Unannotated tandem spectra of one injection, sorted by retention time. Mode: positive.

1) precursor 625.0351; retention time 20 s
622.0284:100 623.0317:18 540.0059:12 477.9896:5 558.0154:4 393.9712:3 475.9944:3 455.9888:2

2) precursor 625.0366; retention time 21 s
622.0289:100 623.0318:19 540.0059:11 477.9890:4 558.0156:3 393.9707:2 475.9927:2 455.9878:2

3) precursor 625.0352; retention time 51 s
622.0284:100 623.0316:18 540.0051:11 477.9889:4 558.0179:3 393.9700:2 475.9937:2 455.9882:2

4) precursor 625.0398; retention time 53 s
622.0286:100 623.0320:18 540.0059:11 477.9890:4 558.0164:4 393.9704:2 475.9942:2

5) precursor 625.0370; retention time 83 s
622.0286:100 623.0316:19 540.0052:11 477.9897:5 558.0157:3 393.9707:2 475.9943:2

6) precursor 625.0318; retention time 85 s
622.0286:100 623.0316:19 540.0066:11 477.9890:5 558.0162:3 393.9708:3 475.9930:2 455.9884:2

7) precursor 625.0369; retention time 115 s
622.0289:100 623.0320:18 540.0059:12 477.9897:5 558.0168:4 393.9700:3 455.9878:2 475.9942:2

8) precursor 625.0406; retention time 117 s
622.0286:100 623.0313:18 540.0058:12 477.9903:4 558.0164:4 475.9948:3 393.9707:2 455.9873:2

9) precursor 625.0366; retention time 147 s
622.0288:100 623.0314:17 540.0059:11 477.9891:4 558.0165:4 475.9938:3 455.9886:2 393.9706:2

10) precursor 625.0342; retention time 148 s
622.0287:100 623.0309:19 540.0062:12 477.9893:4 558.0157:4 393.9705:2 455.9868:2 475.9937:2

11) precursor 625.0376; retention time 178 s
622.0287:100 623.0319:19 540.0071:12 477.9889:4 558.0164:4 475.9927:2 393.9716:2 455.9867:2

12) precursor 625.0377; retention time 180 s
622.0287:100 623.0318:19 540.0062:11 477.9899:4 558.0164:4 393.9693:3 475.9950:2 455.9874:2

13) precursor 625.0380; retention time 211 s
622.0284:100 623.0319:19 540.0066:11 477.9888:4 558.0169:4 393.9719:3 475.9930:2

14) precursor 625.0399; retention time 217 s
622.0287:100 623.0317:18 540.0048:11 477.9897:4 558.0169:4 475.9941:2 455.9874:2

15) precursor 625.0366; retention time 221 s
622.0284:100 623.0314:19 540.0062:11 477.9899:5 558.0158:4 393.9702:2 475.9946:2

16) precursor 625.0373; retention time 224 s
622.0288:100 623.0323:18 540.0062:12 477.9895:4 558.0170:3 393.9705:2 475.9936:2

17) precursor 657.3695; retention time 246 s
657.3660:100 602.0273:2

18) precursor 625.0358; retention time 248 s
622.0283:100 623.0319:18 540.0057:11 477.9897:4 558.0184:3 475.9933:3 393.9701:2

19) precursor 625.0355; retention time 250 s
622.0286:100 623.0309:17 540.0057:11 477.9901:4 558.0173:3 475.9944:3 393.9710:2 455.9865:2

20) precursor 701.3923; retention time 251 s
701.3954:100 644.0095:20 622.0379:3 526.7751:3

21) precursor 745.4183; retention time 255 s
745.4194:100 135.0047:5

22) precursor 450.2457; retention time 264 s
450.2417:100 448.2458:5

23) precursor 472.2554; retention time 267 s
472.2564:100 469.2498:7 133.0837:7 89.0603:7

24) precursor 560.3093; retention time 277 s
560.3056:100 133.0901:8

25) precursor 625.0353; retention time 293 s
622.0284:100 623.0312:17 540.0063:12 477.9908:5 558.0167:4 393.9707:3 475.9952:3 455.9885:2

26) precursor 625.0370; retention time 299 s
622.0289:100 623.0312:18 540.0064:11 477.9901:4 558.0154:4 393.9699:2 475.9943:2 455.9876:2

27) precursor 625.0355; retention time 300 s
622.0289:100 623.0319:17 540.0068:12 477.9901:4 558.0170:4 393.9710:3 455.9874:2 475.9938:2

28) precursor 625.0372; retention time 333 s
622.0287:100 623.0314:18 540.0063:10 477.9896:4 558.0166:4 393.9716:2 475.9928:2 455.9874:2

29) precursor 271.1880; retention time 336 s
271.1883:100 256.2628:3

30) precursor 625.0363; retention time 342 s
622.0286:100 623.0315:19 540.0059:11 477.9907:5 558.0161:4 393.9705:3 475.9939:2 455.9881:2

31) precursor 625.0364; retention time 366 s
622.0290:100 623.0319:17 540.0060:11 477.9892:5 558.0168:4 475.9929:3 393.9709:3 455.9873:2

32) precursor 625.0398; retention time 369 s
622.0287:100 623.0320:18 540.0063:11 477.9888:4 558.0161:4 393.9705:3 475.9935:2 455.9875:2

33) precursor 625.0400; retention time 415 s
622.0289:100 623.0319:17 540.0070:13 477.9898:4 558.0168:4 393.9711:2 455.9888:2 475.9937:2

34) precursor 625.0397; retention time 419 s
622.0284:100 623.0311:17 540.0057:11 477.9890:5 558.0172:4 475.9937:3 393.9713:2 455.9885:2

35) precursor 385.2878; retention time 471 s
324.3262:100 325.3325:13 297.2769:10 385.2923:8 298.2798:3

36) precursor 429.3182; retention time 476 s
429.3192:100 311.2956:36 312.3007:5 189.0040:3

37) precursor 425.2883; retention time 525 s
425.2867:100 240.2330:5 184.0724:4

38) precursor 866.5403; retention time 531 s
808.5805:100 809.5849:47 603.5364:36 749.5055:33 146.9816:27 625.5186:22 207.9992:18 750.5054:14 685.6147:12 810.5831:12 604.5405:12 626.5114:10 86.0987:8 751.5263:7

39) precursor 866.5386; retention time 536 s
808.5815:100 809.5850:53 749.5092:42 146.9826:31 625.5163:28 603.5333:24 626.5305:13 810.5867:13 208.0014:12 604.5314:12 750.5298:10 184.0741:9 782.5652:9 750.5026:9

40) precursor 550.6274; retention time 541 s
550.6282:100 355.0700:14 223.0637:10 267.0000:6 299.0625:5 281.0517:4 356.0688:4 285.0086:4 225.0430:4 298.3418:2 207.0324:1 149.0452:1 268.0024:1 297.0839:1

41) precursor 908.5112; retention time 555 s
283.0186:100 305.9798:52 908.5037:15 629.5494:11 651.5270:10 306.9806:9 627.5351:7 782.5698:7 284.0213:7 184.0736:7 341.3036:6 649.5279:5 307.9800:4 724.4958:4

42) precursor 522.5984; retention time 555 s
522.5956:100 184.0721:16 481.2360:5

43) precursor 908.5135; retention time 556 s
283.0193:100 305.9812:49 908.5088:28 284.0219:12 306.9799:10 629.5509:9 146.9832:8 627.5411:8 651.5270:6 630.5530:6 649.5110:4 628.5385:4 650.5187:4 782.5550:4

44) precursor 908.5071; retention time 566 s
305.9807:100 283.0197:97 908.5090:43 306.9845:16 651.5342:11 629.5449:8 650.5246:7 284.0222:6 906.5035:6 783.5670:6 649.5051:5 146.9821:4 627.5305:4 104.1086:4

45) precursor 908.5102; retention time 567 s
305.9822:100 283.0193:86 908.5068:34 306.9787:12 629.5526:7 651.5273:6 782.5665:6 303.9865:5 284.0211:5 649.5256:5 307.9863:4 809.5900:4 906.5092:4 650.5168:4

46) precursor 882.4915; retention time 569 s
305.9797:100 882.4907:40 283.0213:31 627.5330:26 306.9826:20 341.3116:14 628.5380:12 880.4885:11 284.0011:9 502.3313:8 303.9832:7 184.0760:7 577.5210:6 289.9828:6

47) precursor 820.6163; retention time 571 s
184.0730:100 818.6028:12 185.0755:11 759.5273:10 760.5325:9 146.9810:8 820.6158:7 86.0966:5 683.6021:4 635.5347:3 632.5604:2 613.5460:2

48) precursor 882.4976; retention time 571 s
305.9801:100 882.4984:34 306.9804:25 627.5339:20 283.0173:18 880.4781:12 628.5328:8 184.0742:7 603.5342:6 341.2996:6 502.3192:5 283.9974:4 146.9825:4 307.9908:3

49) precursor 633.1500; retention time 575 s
633.1489:100 357.0705:10 355.0693:9 281.0522:5 223.0643:5 356.0703:4 301.0601:4 299.0644:4 225.0625:3 361.0291:3 73.0471:3 283.0494:3 225.0432:3 343.0157:2

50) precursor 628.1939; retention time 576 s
355.0697:100 223.0631:51 299.0621:32 285.0094:32 356.0736:24 266.9979:24 357.0667:24 281.0492:22 225.0453:17 371.1008:14 359.0287:12 207.0312:10 149.0445:10 73.0480:10

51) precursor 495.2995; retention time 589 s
495.2989:100 493.2299:4 284.8159:2 184.0711:2 184.8876:2 181.0811:2

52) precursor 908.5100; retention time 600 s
283.0190:100 305.9808:75 908.5134:33 629.5484:12 306.9848:11 649.5178:8 766.5737:8 651.5294:6 303.9831:5 284.0209:5 627.5373:4 906.5038:4 184.0773:4 146.9854:3

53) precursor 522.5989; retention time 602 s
522.5964:100 184.0736:24 185.0755:3 298.3502:3 520.3470:2 481.2724:2

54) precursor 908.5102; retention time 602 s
283.0191:100 305.9814:73 908.5116:39 649.5156:11 306.9800:10 629.5500:10 184.0697:6 303.9848:6 906.4928:5 627.5351:5 603.5289:5 651.5291:5 630.5519:5 707.5129:4

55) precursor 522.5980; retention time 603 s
522.5977:100 184.0734:18 185.0734:3 86.0961:3 181.0883:2 190.9011:2

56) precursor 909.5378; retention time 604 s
283.0187:100 305.9796:58 909.5334:22 306.9829:11 184.0742:11 649.5191:8 651.5325:7 627.5390:7 629.5467:7 284.0218:7 650.5231:6 341.3042:3 766.5639:3 655.5723:3

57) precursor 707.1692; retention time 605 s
707.1686:100 184.0733:26 357.0684:9 355.0714:7 356.0709:6 313.2775:5 223.0656:4 361.0268:4 431.0830:3 358.0678:3 299.0634:2 287.0043:2 341.0179:2 285.0135:2

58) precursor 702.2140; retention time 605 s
355.0699:100 184.0724:77 356.0712:42 223.0654:34 341.0168:31 299.0612:29 281.0515:28 359.0294:27 429.0869:23 339.2891:18 371.1007:18 357.0687:17 285.0100:17 313.2747:15

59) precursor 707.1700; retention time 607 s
184.0737:100 707.1698:60 313.2759:12 357.0701:8 314.2768:7 340.2982:7 185.0779:6 225.0585:6 125.0014:5 299.0663:4 392.2875:4 356.0693:4 360.0327:4 308.2982:3

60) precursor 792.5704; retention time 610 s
184.0733:100 605.5500:23 606.5533:11 185.0760:7 604.5379:4 607.5529:2

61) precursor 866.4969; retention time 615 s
305.9811:100 866.4953:53 603.5348:33 184.0718:29 207.9972:27 604.5367:21 685.6170:18 808.5846:16 303.9872:15 306.9775:13 749.5129:11 677.5510:8 263.2320:7 605.5349:6

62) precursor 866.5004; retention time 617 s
305.9806:100 866.4923:37 306.9813:24 603.5348:24 207.9998:20 685.6061:13 808.5816:12 184.0735:12 604.5295:11 809.5886:10 749.5090:9 120.9660:7 303.9827:7 686.6118:6

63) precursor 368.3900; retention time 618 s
368.3895:100 200.1995:38 184.0728:19 184.8916:10 264.2801:8

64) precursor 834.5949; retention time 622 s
184.0738:100 653.5453:19 655.5591:19 651.5280:18 146.9816:15 207.9980:13 775.5314:12 776.5244:9 577.5191:9 652.5299:8 654.5445:6 766.5699:5 652.5670:5 185.0799:5

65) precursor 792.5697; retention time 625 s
184.0733:100 605.5510:34 606.5540:17 185.0765:5 604.5359:5 607.5558:3 186.0773:2 341.3060:2 265.2522:2

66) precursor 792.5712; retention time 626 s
184.0734:100 605.5511:34 606.5524:15 185.0763:8 604.5387:4 607.5607:3 352.2856:3 267.2675:3 124.9996:2 339.2888:2 186.0777:2

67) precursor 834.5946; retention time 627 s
184.0732:100 834.5964:27 146.9818:20 577.5148:19 651.5307:18 655.5595:17 207.9960:14 775.5222:14 653.5506:13 776.5193:10 578.5334:10 185.0784:7 747.4865:7 652.5392:7

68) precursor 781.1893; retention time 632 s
184.0736:100 781.1866:32 357.0683:6 355.0703:6 356.0713:5 599.5026:4 146.9815:3 281.0501:2 361.0218:2 723.4924:2 124.9992:2 86.0968:2 358.0683:2 341.0182:2

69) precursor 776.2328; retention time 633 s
355.0702:100 184.0729:62 356.0710:38 223.0640:35 299.0627:32 371.1018:29 341.0183:26 357.0689:24 359.0297:24 281.0511:22 429.0887:20 285.0089:17 372.1004:11 297.0820:11

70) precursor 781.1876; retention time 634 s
184.0732:100 781.1874:16 146.9824:5 357.0692:3 125.0008:3 599.4984:3 723.4965:2 355.0727:2 356.0698:2 641.5907:2

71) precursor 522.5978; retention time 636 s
522.5983:100 184.0730:36 190.9021:6 185.0757:4 125.0006:3

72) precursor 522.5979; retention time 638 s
522.5959:100 184.0712:28 190.9008:6 137.0601:3 463.2702:3 298.3462:3

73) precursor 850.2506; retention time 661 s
355.0697:100 371.1009:38 356.0715:36 359.0264:23 429.0873:22 357.0703:20 281.0522:19 299.0632:19 223.0628:17 285.0094:15 341.0183:14 430.0882:13 372.1021:11 445.1206:10

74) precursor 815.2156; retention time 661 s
184.0730:100 355.0686:31 207.9983:13 299.0618:12 185.0770:11 281.0509:10 285.0093:9 356.0736:9 813.6266:8 812.6127:8 341.0177:8 221.0837:7 359.0257:6 239.0956:5

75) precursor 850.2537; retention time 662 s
355.0705:100 371.1032:42 356.0707:36 429.0891:28 223.0641:25 281.0494:21 299.0618:19 357.0681:19 285.0067:18 341.0170:18 359.0304:17 372.1052:14 297.0825:12 430.0914:10

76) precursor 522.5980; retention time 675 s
522.5991:100 184.0720:51 223.0591:6 125.0014:6 337.2037:5 223.0999:5 190.9012:5

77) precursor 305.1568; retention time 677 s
305.1564:100 202.8950:16 184.8857:13 156.8896:13 303.1347:7 115.9655:6 192.9125:6 233.8964:5 174.9010:5 234.8973:5 236.8830:5 220.8773:5 217.8860:4

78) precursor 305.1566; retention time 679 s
305.1565:100 184.8832:25 202.8957:14 156.8901:12 220.9075:12 303.1418:8 233.9008:6 174.8975:5

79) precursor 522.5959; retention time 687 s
522.5991:100 184.0732:30 190.9001:14 519.3617:8 223.0885:6 219.0059:5

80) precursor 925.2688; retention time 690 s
355.0716:100 371.1012:42 356.0707:35 429.0876:30 223.0645:23 359.0274:23 299.0602:22 357.0685:19 372.1056:18 285.0093:16 445.1210:14 341.0158:13 281.0525:12 297.0831:11

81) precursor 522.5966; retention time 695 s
522.5963:100 184.0750:20 519.2568:8 299.1366:5 263.1215:5

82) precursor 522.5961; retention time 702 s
522.5970:100 184.0729:12 321.2033:5 158.9641:5 225.0693:4 162.9953:4

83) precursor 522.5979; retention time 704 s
522.5959:100 184.0727:18 181.0825:5 267.1232:5 190.9009:4 331.2027:4 209.0719:3 299.1227:3

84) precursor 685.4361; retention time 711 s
685.4360:100

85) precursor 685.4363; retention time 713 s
685.4361:100

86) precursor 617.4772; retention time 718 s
559.5187:100 540.0064:96 477.9883:43 558.0131:37 475.9925:27 560.5175:24 393.9695:23 455.9891:19 415.9707:15 413.9716:14 289.9470:9 351.9605:8 457.9872:8 395.9576:7

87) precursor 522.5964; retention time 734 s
522.5964:100 184.0744:10 137.0586:5 123.0417:5 299.1261:5 237.1090:5 220.9346:4 296.3403:4 135.0041:4 357.1521:3 298.3469:3 132.9879:3 195.1013:3 378.2026:3

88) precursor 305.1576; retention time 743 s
305.1576:100 303.1389:14 167.9922:6 156.8876:6

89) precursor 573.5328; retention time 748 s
573.5318:100 571.4181:14 123.0397:11 437.1873:10 158.9647:6 438.1942:6 251.1295:5 184.8875:5 329.0432:5 255.1280:5

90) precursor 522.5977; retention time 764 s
522.5970:100 184.0745:7 298.3437:4 351.1791:3 135.0009:3 191.0285:3 237.1105:3

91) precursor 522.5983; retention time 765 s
522.5986:100 158.9635:12 90.9751:6 184.0726:5 519.2639:4 437.2008:3 349.1613:3 123.0445:3 298.3457:3 181.0907:3

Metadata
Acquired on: maXis
Sample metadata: blank injection
Sample: material: food; method: C18 RP-UPLC, Bruker maXis Impact QTOF; extract: ethanol
Data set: ONR - Human Diet - QTOF
Accession: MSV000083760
